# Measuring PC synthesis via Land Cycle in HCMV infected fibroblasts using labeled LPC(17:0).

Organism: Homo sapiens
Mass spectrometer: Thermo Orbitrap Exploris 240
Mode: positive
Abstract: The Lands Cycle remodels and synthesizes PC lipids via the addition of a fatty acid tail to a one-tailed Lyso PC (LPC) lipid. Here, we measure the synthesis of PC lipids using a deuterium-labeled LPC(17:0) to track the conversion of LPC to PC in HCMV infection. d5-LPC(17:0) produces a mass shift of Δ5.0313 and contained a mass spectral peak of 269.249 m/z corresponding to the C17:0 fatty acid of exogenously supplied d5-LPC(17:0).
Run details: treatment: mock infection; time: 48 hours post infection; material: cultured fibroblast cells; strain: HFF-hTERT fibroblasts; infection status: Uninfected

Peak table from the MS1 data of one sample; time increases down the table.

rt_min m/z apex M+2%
10.52 738.6609 7.0e4 -
10.53 1460.0404 5.9e4 -
10.54 812.6548 1.4e5 -
10.54 896.7475 1.3e5 -
10.57 1459.0375 6.2e4 -
10.57 890.7803 5.1e4 -
10.60 1451.9926 1.2e5 -
10.60 1473.9747 5.5e4 -
10.61 707.6338 5.1e4 -
10.63 1447.0369 2.6e5 42
10.63 848.7702 1.1e5 -
10.63 1452.9963 1.1e5 22
10.63 764.6763 8.7e4 -
10.63 1430.0104 6.6e4 -
10.63 1000.8902 5.4e4 -
10.66 660.5697 1.4e5 24
10.66 744.6637 8.7e4 -
10.67 533.5291 5.3e4 -
10.72 1474.0560 6.2e4 -
10.73 752.6766 6.2e4 -
10.75 790.6919 5.2e4 -
10.76 836.7708 7.2e4 -
10.77 1277.3541 3.5e5 68
10.77 1276.3533 2.6e5 -
10.79 1461.0528 9.4e4 59
10.80 754.6920 6.8e5 11
10.80 838.7859 5.1e5 19
10.80 759.6472 1.4e5 -
10.80 1466.0099 5.3e4 70
10.82 862.7861 8.8e4 -
10.83 824.7703 1.8e5 -
10.84 740.6766 1.8e5 -
10.85 778.6922 1.0e5 -
10.86 918.8712 5.8e4 -
10.86 863.7895 5.4e4 -
10.90 441.2977 7.9e4 -
10.94 771.6477 6.7e4 -
10.94 805.7115 5.8e4 -
10.95 850.7859 1.7e5 -
10.95 892.7384 1.6e5 -
10.95 976.8318 1.0e5 -
10.96 766.6920 1.8e5 -
10.99 507.5498 7.2e4 -
11.00 804.7081 7.7e4 -
11.00 816.7071 5.2e4 -
11.01 1475.0682 5.3e4 -
11.04 797.6633 7.5e4 -
11.04 862.7859 7.0e4 -
11.05 1351.3726 2.7e5 85
11.05 1350.3725 1.9e5 -
11.07 892.7964 5.2e4 -
11.08 792.7077 2.8e5 15
11.08 876.8015 2.7e5 -
11.14 965.8362 8.2e4 -
11.14 888.8020 7.9e4 -
11.16 785.6634 7.3e4 -
11.17 780.7077 2.4e5 -
11.17 864.8014 2.3e5 -
11.17 868.7384 8.1e4 -
11.17 504.3127 5.3e4 -
11.18 902.8173 1.9e5 -
11.18 918.8117 8.1e4 -
11.19 818.7235 2.1e5 -
11.20 830.7238 7.7e4 -
11.20 823.6789 6.4e4 -
11.23 936.8022 9.0e4 -
11.24 899.7097 3.1e5 24
11.24 921.7649 5.8e4 -
11.26 890.8171 4.8e5 23
11.26 782.7233 3.9e5 -
11.26 866.8170 3.1e5 20
11.26 807.7269 2.6e5 -
11.26 914.8169 1.0e5 -
11.26 787.6782 7.1e4 -
11.26 824.7693 6.4e4 -
11.26 848.7694 5.4e4 -
11.27 907.7284 1.3e5 -
11.27 811.6788 1.0e5 -
11.29 885.6732 4.3e5 22
11.29 950.7941 3.2e5 20
11.29 863.6911 2.4e5 29
11.30 806.7234 3.8e5 -
11.30 768.7077 2.9e5 -
11.30 760.5851 2.8e5 -
11.30 852.8015 2.6e5 -
11.30 922.7651 2.0e5 25
11.30 786.6009 1.6e5 -
11.30 765.6153 1.5e5 -
11.30 774.6006 1.3e5 -
11.30 746.5685 1.1e5 -
11.30 779.6321 9.9e4 -
11.30 788.6156 9.6e4 -
11.30 758.5697 9.0e4 -
11.30 773.6630 7.9e4 -
11.30 908.7319 7.7e4 -
11.30 813.6853 5.2e4 -
11.30 734.5692 5.2e4 -
11.31 808.7312 7.5e4 -
11.32 1425.3915 2.1e5 96
11.32 1424.3907 1.3e5 -
11.36 856.7389 6.2e4 -
11.39 794.7233 6.8e5 18
11.39 799.6787 2.0e5 -
11.39 864.8017 1.6e5 -
11.39 837.6942 8.3e4 -
11.40 878.8171 5.9e5 20
11.40 832.7391 3.2e5 -
11.40 836.7707 6.7e4 -
11.41 837.7718 6.0e4 -
11.42 845.7422 9.9e4 -
11.42 766.7424 5.5e4 -
11.42 838.6979 5.3e4 -
11.43 929.8362 9.0e4 -
11.46 870.7546 7.4e5 -
11.46 875.7102 1.8e5 -
11.46 940.8303 1.5e5 -
11.47 954.8481 6.0e5 -
11.47 844.7389 1.9e5 -
11.47 928.8327 1.8e5 -
11.47 288.9219 1.1e5 -
11.47 912.8010 8.7e4 -
11.48 825.6944 3.2e5 20
11.48 825.7700 8.1e4 -
11.50 862.7857 1.2e5 -
11.50 909.8640 6.1e4 -
11.51 923.7808 1.9e5 35
11.51 953.8362 1.1e5 -
11.51 784.7297 6.3e4 -
11.52 966.8482 6.3e5 -
11.52 938.8169 3.1e5 -
11.52 866.8172 1.9e5 23
11.52 917.6988 1.8e5 24
11.56 952.8326 1.5e5 -
11.56 517.4465 8.7e4 -
11.57 772.6966 4.1e5 18
11.57 688.6029 3.3e5 11
11.57 924.8376 8.6e4 -
11.57 758.6807 8.1e4 -
11.58 916.8323 3.1e5 -
11.58 693.5580 1.7e5 -
11.58 964.8338 7.5e4 -
11.58 546.3597 6.5e4 -
11.58 1025.9577 6.1e4 -
11.59 1498.4097 1.8e5 -
11.59 888.8019 1.1e5 -
11.60 813.6944 1.7e5 -
11.60 813.7693 7.6e4 -
11.61 851.7101 2.9e5 20
11.62 808.7389 6.3e5 -
11.62 889.8049 7.2e4 -
11.63 892.8328 5.4e5 26
11.63 851.7866 8.1e4 -
11.64 920.7703 7.9e4 -
11.64 1004.8641 6.5e4 -
11.65 570.4575 5.5e4 -
11.66 664.6025 2.4e5 -
11.66 748.6968 2.3e5 -
11.66 643.5427 1.7e5 -
11.66 722.6817 1.3e5 -
11.66 863.7098 8.0e4 -
11.67 858.7548 2.2e5 -
11.67 669.5581 1.8e5 -
11.70 876.8023 1.4e5 -
11.70 212.2009 5.7e4 -
11.71 942.8480 6.0e5 -
11.71 928.8324 1.5e5 -
11.71 923.8798 9.8e4 32
11.72 914.8170 2.9e5 -
11.72 839.7863 1.6e5 -
11.72 893.6992 1.4e5 22
11.72 909.7737 6.3e4 -
11.73 880.8327 5.8e5 24
11.73 839.7100 3.4e5 -
11.73 801.6940 1.8e5 23
11.73 992.8642 5.9e4 -
11.73 908.7704 5.5e4 -
11.75 866.8113 1.2e5 24
11.75 838.7868 1.1e5 -
11.76 884.7702 2.0e5 -
11.76 959.8741 1.8e5 -
11.77 889.7258 7.1e4 -
11.78 784.6968 3.7e5 14
11.78 619.5424 3.6e5 14
11.78 756.6659 2.0e5 -
11.78 698.6813 1.2e5 -
11.78 741.6289 1.1e5 -
11.78 771.6840 7.4e4 -
11.78 399.3664 6.0e4 -
11.79 735.5477 1.2e5 -
11.79 770.6801 7.4e4 -
11.82 969.8671 6.4e5 -
11.82 941.8359 2.8e5 -
11.82 985.8901 2.8e5 -
11.82 925.7966 2.2e5 -
11.82 911.8794 1.0e5 -
11.83 827.7099 6.0e5 20
11.83 919.7145 2.0e5 -
11.83 866.7289 1.9e5 -
11.83 569.3667 9.1e4 -
11.83 642.3424 6.1e4 -
